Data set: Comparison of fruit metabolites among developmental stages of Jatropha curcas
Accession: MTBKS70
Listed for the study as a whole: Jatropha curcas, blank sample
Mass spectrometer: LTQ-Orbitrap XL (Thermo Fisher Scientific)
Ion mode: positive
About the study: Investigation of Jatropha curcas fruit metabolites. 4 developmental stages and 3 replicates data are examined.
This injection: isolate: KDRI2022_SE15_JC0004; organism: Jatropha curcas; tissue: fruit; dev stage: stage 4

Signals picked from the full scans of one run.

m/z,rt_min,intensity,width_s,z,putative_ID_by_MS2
265.112,5.78,5.8e5,7,1,
296.864,5.78,5.6e5,7,-,
422.817,5.78,5.5e5,7,-,
106.050,5.78,5.4e5,7,-,
103.112,5.80,7.3e5,9,-,
337.908,5.80,6.6e5,7,-,
102.091,5.83,2.5e6,15,-,
121.122,5.83,2.2e6,7,-,
147.076,5.86,2.1e7,5,1,
134.045,5.86,5.6e6,10,1,
185.032,5.86,2.5e6,8,1,
104.107,5.86,1.3e6,5,-,
130.050,5.89,2.9e6,10,1,
148.080,5.89,1.1e6,10,1,
120.066,5.89,8.9e5,5,1,
103.112,5.89,6.2e5,8,1,
104.107,5.92,8.1e6,5,-,
121.122,5.92,2.0e6,11,-,
222.029,5.92,8.4e5,6,-,
309.058,5.92,8.3e5,8,1,
184.073,5.95,7.6e6,6,1,
279.048,5.95,1.3e6,16,1,
104.071,5.95,1.2e6,5,1,
252.108,5.95,9.8e5,8,1,
104.107,5.97,3.2e7,10,1,
163.060,6.00,2.9e6,6,1,
104.071,6.00,2.3e6,6,1,
261.037,6.00,1.3e6,13,1,
235.022,6.00,9.3e5,13,1,
134.081,6.00,6.3e5,11,-,
104.107,6.02,2.5e7,7,1,
148.061,6.02,1.7e7,8,1,C5H10NO4+
133.050,6.02,5.3e5,8,1,
343.124,6.05,2.6e6,10,1,
127.039,6.05,9.9e5,8,-,
223.118,6.05,8.3e5,13,1,
145.050,6.08,3.2e6,10,1,
183.086,6.08,8.1e5,10,1,
258.110,6.08,6.1e5,8,1,
223.081,6.11,8.2e5,18,1,
455.116,6.11,7.6e5,10,1,
417.161,6.11,7.5e5,8,1,
255.108,6.11,5.5e5,8,1,
366.140,6.13,1.8e6,11,1,
127.039,6.13,1.3e6,16,1,
180.087,6.13,1.2e6,6,1,
198.097,6.16,2.5e6,19,1,
102.092,6.16,1.8e6,8,-,
325.113,6.18,2.0e7,14,1,
219.027,6.18,9.5e6,22,1,
145.050,6.18,3.3e6,18,-,
289.092,6.18,1.6e6,8,1,
153.076,6.18,1.2e6,6,1,
543.133,6.18,7.7e5,9,1,
203.053,6.18,5.5e5,16,1,
385.092,6.21,9.8e5,22,1,
277.032,6.21,7.0e5,16,1,
204.087,6.24,4.3e7,11,1,
153.076,6.26,1.5e6,8,1,
249.037,6.26,1.0e6,19,1,
117.055,6.26,6.4e5,13,-,
810.416,6.29,1.2e6,21,2,
129.066,6.29,6.8e5,5,-,
146.081,6.32,1.5e6,10,1,
176.092,6.32,1.4e6,10,1,
499.106,6.32,9.2e5,8,1,
461.150,6.32,7.8e5,8,1,
117.102,6.35,7.8e5,8,-,
191.103,6.35,7.6e5,8,-,
100.076,6.35,5.0e5,8,-,
381.080,6.37,1.1e7,33,1,
102.091,6.37,2.6e6,24,-,
723.196,6.37,2.2e6,20,1,
118.086,6.37,1.2e6,8,1,
293.064,6.37,8.2e5,8,-,
129.066,6.40,2.7e6,8,1,
121.123,6.40,1.8e6,7,-,
255.108,6.40,1.1e6,8,1,
1065.313,6.40,6.5e5,19,1,
272.134,6.40,5.3e5,8,-,
325.113,6.46,1.3e7,11,1,
388.182,6.46,4.1e6,11,1,
174.076,6.46,3.5e6,7,1,
145.050,6.46,3.1e6,26,-,
343.124,6.46,2.4e6,17,1,
289.092,6.46,1.4e6,11,1,
127.039,6.46,1.3e6,15,-,
543.133,6.46,1.1e6,11,1,
522.203,6.46,9.2e5,11,1,
342.140,6.46,6.6e5,8,1,
685.240,6.46,6.6e5,15,1,
487.166,6.46,6.2e5,10,1,
505.177,6.46,5.6e5,11,1,
363.069,6.46,5.3e5,8,1,
160.097,6.51,4.5e6,5,1,
116.071,6.51,1.6e6,6,1,
238.092,6.51,1.5e6,8,1,
360.150,6.54,9.6e6,22,1,
702.267,6.54,1.6e6,20,1,
1044.384,6.54,8.1e5,17,1,
